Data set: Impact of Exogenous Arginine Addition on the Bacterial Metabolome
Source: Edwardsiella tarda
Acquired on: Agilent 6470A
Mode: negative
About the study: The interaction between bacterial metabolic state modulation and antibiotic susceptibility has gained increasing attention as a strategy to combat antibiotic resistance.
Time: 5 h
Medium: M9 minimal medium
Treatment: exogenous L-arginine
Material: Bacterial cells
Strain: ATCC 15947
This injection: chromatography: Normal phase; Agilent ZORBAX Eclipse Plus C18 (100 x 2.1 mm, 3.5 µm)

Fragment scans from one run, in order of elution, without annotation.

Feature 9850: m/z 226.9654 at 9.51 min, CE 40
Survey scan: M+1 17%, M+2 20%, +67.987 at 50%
strong (>30%): 130.982 158.978
medium (5-30%): 70.998 86.993 102.988 114.987 142.992 162.998 217.878 217.905
weak (<5%): 51.904 65.046 131.984 151.936 159.007 178.991 185.001

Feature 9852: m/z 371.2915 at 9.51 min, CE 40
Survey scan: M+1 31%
strong (>30%): 218.846 218.867 218.890
medium (5-30%): 118.055 163.117 225.187 291.819 341.660

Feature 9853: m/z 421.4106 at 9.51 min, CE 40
strong (>30%): 253.217
medium (5-30%): 78.958 110.984 167.011
weak (<5%): 185.022 253.282 254.221

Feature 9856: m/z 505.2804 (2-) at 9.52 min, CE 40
strong (>30%): 78.958 152.995 218.394 218.419 253.217 267.233 505.281
medium (5-30%): 71.501 84.112 106.259 134.190 164.926 167.011 196.037 218.202 218.260 218.359 230.035 232.959 250.963 373.147 557.790 616.009 743.329 757.343

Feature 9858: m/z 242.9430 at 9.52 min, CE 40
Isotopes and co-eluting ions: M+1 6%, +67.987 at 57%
strong (>30%): 146.960 174.955
medium (5-30%): 118.965
weak (<5%): 92.995 128.996 135.911 147.158 160.976 174.908 174.930 174.993 218.833 218.853 218.873 218.896 222.999 223.273

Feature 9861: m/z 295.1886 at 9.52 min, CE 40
strong (>30%): 130.982 158.977 227.201 295.189
medium (5-30%): 86.992 114.987 159.979 218.841 218.864 218.890 226.966 230.984
weak (<5%): 268.080

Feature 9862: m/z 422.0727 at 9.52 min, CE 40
strong (>30%): 253.217 254.220
medium (5-30%): 78.958 110.984 167.010
weak (<5%): 168.014 185.021

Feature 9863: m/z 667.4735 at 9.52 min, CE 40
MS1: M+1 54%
strong (>30%): 100.932 115.919 130.943
medium (5-30%): 81.001 155.102 165.131 191.061 198.029 217.217 267.234 313.197 334.820 335.229 583.541

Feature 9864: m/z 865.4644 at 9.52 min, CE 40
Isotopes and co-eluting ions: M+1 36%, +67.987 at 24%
strong (>30%): 253.217 421.235
medium (5-30%): 78.958 110.984 167.011 193.182 224.869 865.467
weak (<5%): 211.145 224.847

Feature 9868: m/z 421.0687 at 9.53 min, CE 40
strong (>30%): 253.217
medium (5-30%): 78.958 110.984 167.011
weak (<5%): 185.021 220.160 253.154 254.220

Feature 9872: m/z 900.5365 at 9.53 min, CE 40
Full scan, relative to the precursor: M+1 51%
strong (>30%): 218.843 253.218 281.248 478.293
medium (5-30%): 78.958 218.822 218.865 262.881 421.236

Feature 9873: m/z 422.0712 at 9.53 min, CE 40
strong (>30%): 253.217 254.221
medium (5-30%): 78.958 110.984 167.010
weak (<5%): 168.014 185.021

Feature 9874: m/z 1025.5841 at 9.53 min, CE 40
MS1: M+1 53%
strong (>30%): 78.958 152.995 267.232
medium (5-30%): 96.968 100.077 253.217 380.842 560.301 631.780 694.439 993.566 1025.594

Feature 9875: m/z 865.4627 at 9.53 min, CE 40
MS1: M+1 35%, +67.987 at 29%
strong (>30%): 253.217 421.235
medium (5-30%): 78.958 110.984 167.011 224.866 253.244 293.861 704.174

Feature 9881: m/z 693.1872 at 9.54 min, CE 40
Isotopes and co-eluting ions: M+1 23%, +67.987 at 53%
strong (>30%): 112.985 253.217 421.238 489.223
medium (5-30%): 78.958 148.956 167.011 304.258 420.977 550.036 643.167

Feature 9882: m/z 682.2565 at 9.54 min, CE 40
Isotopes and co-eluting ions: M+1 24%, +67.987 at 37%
strong (>30%): 281.249 478.292
medium (5-30%): 78.958 112.984 153.165 196.038 210.905 546.281

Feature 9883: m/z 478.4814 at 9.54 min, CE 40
strong (>30%): 281.249
medium (5-30%): 78.958 196.037
weak (<5%): 140.011 152.995 214.048 282.251

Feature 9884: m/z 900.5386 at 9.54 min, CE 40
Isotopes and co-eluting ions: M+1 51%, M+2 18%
strong (>30%): 217.861 253.217 281.248 478.293
medium (5-30%): 78.958 193.854 196.039 367.779 421.237 438.347 693.726

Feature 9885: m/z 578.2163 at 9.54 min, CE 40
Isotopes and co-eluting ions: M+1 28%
strong (>30%): 78.958 152.995 267.234 578.222
medium (5-30%): 178.885 196.895 213.032 238.933

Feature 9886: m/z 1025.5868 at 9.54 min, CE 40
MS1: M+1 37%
strong (>30%): 78.958 152.995 267.233 1025.581
medium (5-30%): 71.956 96.968 106.036 224.863 253.216 560.301 993.567

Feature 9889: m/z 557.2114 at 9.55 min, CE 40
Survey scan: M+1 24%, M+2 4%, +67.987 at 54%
strong (>30%): 253.217 421.236
medium (5-30%): 78.958 110.984 167.010 217.946 489.219
weak (<5%): 78.014 112.984 123.829 152.995 178.958 217.907 217.984 218.270 253.186 280.994 284.928 332.077 357.170 386.168 547.205

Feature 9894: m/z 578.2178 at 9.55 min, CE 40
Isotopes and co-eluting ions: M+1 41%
strong (>30%): 78.958 152.995 267.232 578.220
medium (5-30%): 102.956 115.919 179.890 226.240 344.265 464.275

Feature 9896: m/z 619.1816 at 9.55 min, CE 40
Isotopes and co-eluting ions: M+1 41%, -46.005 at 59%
strong (>30%): 218.119
medium (5-30%): 74.105 78.958 152.996 218.093 337.863 378.811 396.974 471.242 505.195

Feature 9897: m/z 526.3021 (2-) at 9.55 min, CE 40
strong (>30%): 78.958 152.995 218.108 267.232 295.264 526.303
medium (5-30%): 102.516 142.886 169.361 218.067 218.190 224.851 349.914

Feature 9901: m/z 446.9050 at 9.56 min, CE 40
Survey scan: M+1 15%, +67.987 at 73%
strong (>30%): 146.960 174.955 242.943
medium (5-30%): 112.999 122.924 329.090 397.070

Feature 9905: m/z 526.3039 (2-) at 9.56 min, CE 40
strong (>30%): 152.995 218.214 267.232 295.264
medium (5-30%): 74.578 78.958 98.937 103.680 106.503 192.762 270.586 471.287 492.628 526.308 758.331 820.064

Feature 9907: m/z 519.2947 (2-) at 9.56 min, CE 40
strong (>30%): 78.958 218.136 218.147 267.232
medium (5-30%): 85.135 114.158 134.045 152.994 169.728 201.051 218.105 218.179 224.834 224.858 253.217 321.733 421.236 483.276

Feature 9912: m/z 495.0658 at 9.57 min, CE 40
strong (>30%): 267.233
medium (5-30%): 152.995
weak (<5%): 55.030 78.958 171.006 227.032 245.043 268.235

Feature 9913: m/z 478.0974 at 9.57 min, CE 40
strong (>30%): 281.248
medium (5-30%): 78.958 196.037
weak (<5%): 140.011 152.995 214.048 281.323 282.251

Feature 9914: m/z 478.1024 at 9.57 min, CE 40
strong (>30%): 281.248
medium (5-30%): 78.958 140.011 196.037
weak (<5%): 152.994 214.049 282.252

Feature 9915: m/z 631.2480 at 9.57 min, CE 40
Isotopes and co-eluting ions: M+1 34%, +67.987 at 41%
strong (>30%): 219.181 267.233 495.271
medium (5-30%): 78.958 112.984 152.995 216.994 219.154 222.959 226.104 290.947 332.656 563.260

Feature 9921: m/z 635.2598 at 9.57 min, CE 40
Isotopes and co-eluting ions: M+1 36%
strong (>30%): 78.958 152.995 171.006
medium (5-30%): 53.027 156.811 217.800 224.851 224.873 252.990

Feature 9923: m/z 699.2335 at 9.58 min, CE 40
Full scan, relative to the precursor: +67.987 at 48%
strong (>30%): 267.234 495.271
medium (5-30%): 95.915 112.985 129.035 149.968 152.995 499.711

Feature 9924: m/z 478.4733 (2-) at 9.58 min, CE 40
strong (>30%): 281.249
medium (5-30%): 78.958 196.037
weak (<5%): 70.311 140.011 152.995 214.048 281.174 282.252

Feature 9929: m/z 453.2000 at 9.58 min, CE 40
strong (>30%): 112.984 248.960 453.201
medium (5-30%): 180.972 217.845 223.150 256.236 437.171
weak (<5%): 72.102 78.958 84.964 86.111 167.087 185.078 199.175 255.232 316.948

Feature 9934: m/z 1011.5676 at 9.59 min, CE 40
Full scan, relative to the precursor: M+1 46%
strong (>30%): 78.958 152.995 253.217 1011.570
medium (5-30%): 96.968 267.232 546.284 560.302
weak (<5%): 218.021 306.688 339.931 720.259 904.204

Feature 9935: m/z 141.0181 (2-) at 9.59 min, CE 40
strong (>30%): 218.836 218.856 218.878
medium (5-30%): 50.226 51.147 62.402 65.509 73.143 96.959 141.018 155.243 222.562 260.186

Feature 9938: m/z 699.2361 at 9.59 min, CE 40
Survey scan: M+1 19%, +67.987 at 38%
strong (>30%): 267.233 495.272
medium (5-30%): 78.951 78.958 83.976 112.985 148.906 152.995 154.973 163.871 274.807 310.954 375.798 563.257 696.773

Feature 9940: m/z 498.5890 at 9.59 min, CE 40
strong (>30%): 267.233 268.236 269.240 270.242
medium (5-30%): 78.958 147.174 152.994 154.998 224.234
weak (<5%): 134.980

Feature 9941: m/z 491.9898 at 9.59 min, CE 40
strong (>30%): 78.958 152.995 253.217 267.233 281.249
medium (5-30%): 227.202 254.220 255.222 284.978 423.245 424.246
